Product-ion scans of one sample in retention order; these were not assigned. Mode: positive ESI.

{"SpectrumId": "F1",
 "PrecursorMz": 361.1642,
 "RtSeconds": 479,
 "mz": [173.0961,255.1379,269.1537,283.1324,283.1682,297.1487,297.1855,301.1429,315.1591,315.1950,329.1383,343.1550,343.1879,361.1625],
 "intensity": [5,5,7,7,4,5,5,5,8,7,5,11,11,100]}

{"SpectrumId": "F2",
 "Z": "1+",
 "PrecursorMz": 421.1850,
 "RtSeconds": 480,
 "mz": [97.0649,111.0805,119.0856,123.0804,145.1014,157.1012,297.1497,325.1793,343.1898,357.2067,385.2015,403.1669,403.2140,421.1828],
 "intensity": [10,10,14,13,11,10,11,11,10,12,16,20,16,100]}

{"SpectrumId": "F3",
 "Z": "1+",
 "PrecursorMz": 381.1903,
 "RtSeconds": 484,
 "mz": [123.0420,193.0835,209.0791,237.1101,243.1383,257.1538,285.1496,303.1596,317.1766,345.1696,346.1726,363.1811,364.1827,381.1957],
 "intensity": [38,36,39,27,23,24,29,30,31,22,36,26,31,100]}

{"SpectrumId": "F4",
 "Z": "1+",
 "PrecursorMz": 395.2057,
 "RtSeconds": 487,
 "mz": [121.1012,133.1013,165.0903,171.1170,181.0839,217.1230,229.1221,257.1542,303.1586,317.1753,331.1911,349.1989,377.1995,395.2101],
 "intensity": [13,12,15,17,15,17,12,12,16,15,14,14,15,100]}

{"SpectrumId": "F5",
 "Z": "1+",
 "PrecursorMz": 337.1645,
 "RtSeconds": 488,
 "mz": [83.0493,147.1165,153.0546,193.1222,219.1016,231.1384,237.1103,259.1326,273.1500,301.1423,305.1382,319.1539,319.1906,337.1627],
 "intensity": [22,15,25,16,16,15,37,18,20,16,18,19,19,100]}

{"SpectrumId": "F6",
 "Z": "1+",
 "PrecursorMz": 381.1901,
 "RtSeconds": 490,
 "mz": [87.0806,95.0857,116.0707,123.0419,123.0803,177.0900,193.0847,209.0788,257.1540,285.1483,345.1691,346.1721,363.1816,364.1836],
 "intensity": [72,53,78,69,52,54,83,100,55,59,56,60,91,78]}

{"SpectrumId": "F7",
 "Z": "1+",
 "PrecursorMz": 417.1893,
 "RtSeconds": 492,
 "mz": [95.0858,97.0653,107.0857,119.0859,121.1014,123.0415,123.0809,133.1017,353.1769,357.1698,371.1842,399.1817,399.2205,417.1912],
 "intensity": [5,7,5,6,5,11,6,5,5,5,5,7,7,100]}

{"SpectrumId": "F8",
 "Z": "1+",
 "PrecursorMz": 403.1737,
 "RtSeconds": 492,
 "mz": [119.0854,123.0420,123.0804,133.1012,145.1012,197.0788,324.9722,357.1679,357.2058,359.1823,367.1917,385.1613,385.2008,403.1725],
 "intensity": [6,6,7,5,6,5,9,5,6,5,7,8,12,100]}

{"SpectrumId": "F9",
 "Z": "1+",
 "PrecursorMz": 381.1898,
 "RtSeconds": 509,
 "mz": [109.0649,121.1013,123.0418,123.0805,145.1015,187.1121,193.0835,195.0994,209.0786,237.1096,285.1479,346.1728,364.1840,381.1930],
 "intensity": [15,15,33,23,14,15,29,16,39,20,16,17,21,100]}

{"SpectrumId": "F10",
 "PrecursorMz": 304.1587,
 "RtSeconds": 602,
 "mz": [91.0542,212.2372],
 "intensity": [100,59]}

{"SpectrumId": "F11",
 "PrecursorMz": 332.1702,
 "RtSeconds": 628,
 "mz": [91.0542,240.2686],
 "intensity": [100,62]}

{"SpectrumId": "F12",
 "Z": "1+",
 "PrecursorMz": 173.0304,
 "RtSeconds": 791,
 "mz": [90.9034,99.0034,122.0194,131.9299,132.0037,149.9406,150.0143,173.0303],
 "intensity": [4,11,62,3,19,11,100,4]}

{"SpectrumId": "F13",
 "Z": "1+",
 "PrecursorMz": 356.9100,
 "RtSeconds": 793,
 "mz": [80.9482,90.9768,220.9348,288.9224],
 "intensity": [4,100,81,32]}

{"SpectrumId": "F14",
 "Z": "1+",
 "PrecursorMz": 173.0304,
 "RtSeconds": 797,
 "mz": [90.9033,99.0034,122.0193,131.9299,132.0037,149.9406,150.0143,173.0303],
 "intensity": [5,12,64,5,17,14,100,3]}

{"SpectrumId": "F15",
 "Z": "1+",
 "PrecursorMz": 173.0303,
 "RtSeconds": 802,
 "mz": [90.9033,99.0033,122.0193,131.9298,132.0036,149.9405,150.0142],
 "intensity": [7,11,59,6,18,20,100]}

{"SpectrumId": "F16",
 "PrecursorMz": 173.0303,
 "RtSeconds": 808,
 "mz": [90.9033,99.0033,122.0193,131.9299,132.0036,149.9406,150.0143],
 "intensity": [11,10,59,10,19,31,100]}

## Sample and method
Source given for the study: environmental samples
Instrument: Q Exactive
Run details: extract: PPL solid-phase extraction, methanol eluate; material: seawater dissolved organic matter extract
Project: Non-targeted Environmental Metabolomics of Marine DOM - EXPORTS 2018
